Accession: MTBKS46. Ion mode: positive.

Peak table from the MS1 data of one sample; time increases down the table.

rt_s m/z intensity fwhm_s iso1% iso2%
1613 287.157 2.3e5 38 - -
1613 154.990 2.1e5 47 - -
1613 187.082 1.9e5 25 - -
1613 255.232 1.8e5 28 - -
1616 186.058 5.2e5 22 - -
1616 382.753 4.5e5 38 46 -
1616 149.956 1.3e5 25 - -
1619 182.985 4.8e5 22 - -
1619 284.911 3.3e5 50 - -
1619 275.164 3.1e5 38 - -
1619 215.618 2.2e5 66 - -
1619 161.969 1.9e5 50 - -
1619 219.027 1.8e5 22 - -
1622 448.350 6.5e5 144 - -
1622 158.525 4.1e5 94 - -
1622 157.083 4.0e5 50 - -
1622 171.099 2.7e5 44 - -
1622 197.014 2.6e5 28 - -
1622 214.119 2.6e5 66 - -
1622 238.449 2.3e5 75 - -
1622 174.957 2.3e5 38 - -
1622 170.096 1.7e5 53 - -
1625 186.981 5.8e5 25 - -
1625 203.971 3.8e5 25 - -
1625 333.282 3.4e5 104 - -
1625 177.034 3.1e5 22 - -
1625 159.969 2.9e5 41 - -
1625 492.256 2.8e5 28 - -
1625 169.045 2.5e5 50 - -
1625 205.016 2.5e5 22 - -
1625 145.954 2.4e5 135 - -
1625 238.050 2.2e5 47 - -
1628 205.086 3.7e5 50 - -
1628 215.139 3.7e5 69 - -
1628 482.312 2.6e5 16 - -
1628 182.962 2.4e5 69 - -
1628 388.121 2.0e5 44 - -
1628 108.517 1.7e5 53 - -
1628 155.003 1.6e5 35 - -
1632 293.175 3.4e5 41 - -
1632 236.131 3.2e5 31 - -
1632 177.034 3.1e5 38 - -
1632 141.983 2.4e5 119 - -
1632 197.014 2.3e5 56 - -
1635 201.976 6.0e5 28 - -
1635 145.542 5.2e5 35 - -
1635 253.644 3.4e5 63 - -
1635 399.268 3.1e5 41 - -
1635 144.982 2.9e5 82 - -
1635 113.060 2.3e5 113 - -
1635 113.964 2.2e5 35 - -
1635 158.986 1.6e5 56 - -
1641 186.058 5.7e5 35 - -
1641 229.141 3.6e5 69 - -
1641 199.168 3.5e5 16 - -
1641 185.985 2.7e5 53 - -
1641 243.884 2.7e5 44 - -
1641 206.631 2.1e5 47 - -
1641 144.982 2.0e5 72 - -
1641 228.161 2.0e5 66 - -
1644 227.033 5.7e5 13 - -
1644 188.054 3.2e5 50 - -
1644 279.159 3.0e5 35 - -
1647 202.996 3.3e5 88 - -
1647 219.986 1.7e5 41 - -
1647 160.949 1.5e5 38 - -
1650 382.753 5.8e5 31 - -
1650 182.985 4.3e5 41 - -
1650 275.164 3.7e5 31 - -
1650 203.971 3.2e5 53 - -
1650 158.525 3.1e5 25 - -
1650 433.331 3.1e5 85 - -
1650 214.119 3.0e5 19 - -
1650 154.990 2.4e5 85 - -
1650 527.881 2.3e5 19 - -
1650 201.102 2.2e5 25 - -
1650 159.969 1.9e5 25 - -
1650 243.019 1.8e5 50 - -
1650 117.960 1.4e5 13 - -
1653 201.976 5.6e5 28 - -
1653 143.959 3.2e5 35 - -
1653 178.991 2.7e5 28 - -
1653 140.996 2.4e5 110 - -
1653 115.964 2.3e5 31 - -
1653 236.131 2.3e5 53 - -
1653 100.636 1.3e5 31 - -
1657 425.215 6.1e5 19 - -
1657 216.653 4.2e5 35 - -
1657 539.857 3.4e5 60 - -
1657 203.081 2.9e5 38 - -
1657 183.078 2.0e5 66 - -
1660 111.020 5.8e5 41 - -
1660 394.352 4.2e5 47 - -
1660 174.021 2.9e5 56 - -
1660 182.190 2.6e5 50 - -
1660 243.884 2.5e5 44 - -
1660 145.954 2.3e5 88 - -
1660 241.884 2.1e5 28 - -
1663 438.379 6.9e5 38 - -
1663 399.308 3.8e5 22 - -
1663 170.096 1.9e5 16 - -
1663 218.044 1.8e5 44 - -
1666 228.161 3.9e5 85 - -
1666 186.118 2.0e5 113 - -
1666 161.969 1.8e5 44 - -
1666 204.017 1.8e5 25 - -
1666 172.977 1.7e5 16 - -
1669 186.981 6.6e5 35 - -
1669 207.159 5.2e5 44 - -
1669 170.032 4.6e5 50 - -
1669 364.780 4.1e5 25 - -
1672 333.282 6.1e5 47 - -
1672 214.090 4.5e5 113 - -
1672 215.139 4.4e5 19 - -
1672 188.054 3.3e5 44 - -
1672 182.962 2.9e5 19 - -
1672 293.175 2.1e5 16 - -
1672 289.274 2.1e5 28 - -
1672 221.042 1.9e5 41 - -
1675 186.058 7.0e5 35 - -
1675 292.084 5.4e5 50 - -
1675 139.988 5.1e5 60 - -
1675 284.911 5.0e5 53 - -
1675 182.985 3.7e5 16 - -
1675 203.085 3.2e5 13 - -
1675 223.064 2.4e5 110 - -
1675 140.996 2.4e5 75 - -
1675 169.045 2.3e5 25 - -
1675 270.022 2.1e5 25 - -
1679 482.405 5.8e5 25 - -
1679 225.091 4.8e5 44 - -
1679 382.223 4.6e5 75 46 -
1679 241.884 3.6e5 35 - -
1679 218.023 3.3e5 47 - -
1679 171.099 2.8e5 19 - -
1679 170.032 2.8e5 63 - -
1679 158.986 2.6e5 75 - -
1682 439.382 5.2e5 25 - -
1682 112.018 3.5e5 72 - -
1682 293.175 3.2e5 41 - -
1682 206.631 2.6e5 50 - -
1682 113.964 2.5e5 88 - -
1682 144.982 2.3e5 47 - -
1685 452.394 4.0e5 28 - -
1685 229.097 3.8e5 31 - -
1685 115.964 2.8e5 85 - -
1685 286.906 2.5e5 78 - -
1685 461.362 2.3e5 56 - -
1685 159.969 2.2e5 56 - -
1685 149.023 2.1e5 44 - -
1685 287.222 1.7e5 31 - -
1685 158.974 1.6e5 35 - -
1688 228.161 4.8e5 19 - -
1688 182.985 3.2e5 35 - -
1688 215.618 3.0e5 31 - -
1688 346.131 2.4e5 66 - -
1688 201.102 2.2e5 100 - -
1688 145.954 2.0e5 104 - -
1688 155.995 1.8e5 85 - -
1688 126.998 1.4e5 28 - -
1691 408.368 6.8e5 38 - -
1691 333.300 6.4e5 28 - -
1691 527.880 4.8e5 25 - -
1691 528.878 4.4e5 60 - -
1691 215.139 3.2e5 13 - -
1691 197.014 3.0e5 78 - -
1691 422.355 2.8e5 28 - -
1691 206.631 2.6e5 41 - -
1694 100.510 5.6e5 72 - -
1694 279.159 2.6e5 50 - -
1694 237.185 2.6e5 107 - -
1694 185.985 2.5e5 63 - -
1694 219.156 2.3e5 66 - -
1694 200.972 2.1e5 28 - -
1697 139.988 4.9e5 35 - -
1697 158.525 3.3e5 60 - -
1697 380.256 2.8e5 19 - -
1701 448.350 5.0e5 22 - -
1701 188.054 5.0e5 35 - -
1701 202.996 3.1e5 53 - -
1701 159.019 2.9e5 151 - -
1701 215.139 2.7e5 25 - -
1701 161.969 2.2e5 56 - -
1701 255.232 2.2e5 28 - -
1701 207.150 2.0e5 35 - -
1701 199.144 1.5e5 50 - -
1704 216.653 6.5e5 53 - -
1704 141.959 4.3e5 28 - -
1704 113.060 2.1e5 38 - -
1704 214.621 2.0e5 50 - -
1704 238.050 1.9e5 31 - -
1704 121.122 1.8e5 41 - -
1704 159.018 1.5e5 35 - -
1707 100.510 5.8e5 82 - -
1707 117.960 1.9e5 22 - -
1710 219.019 4.6e5 53 - -
1710 203.971 3.4e5 53 - -
1710 399.268 3.4e5 63 - -
1710 526.431 3.0e5 25 - -
1710 362.326 2.9e5 97 - -
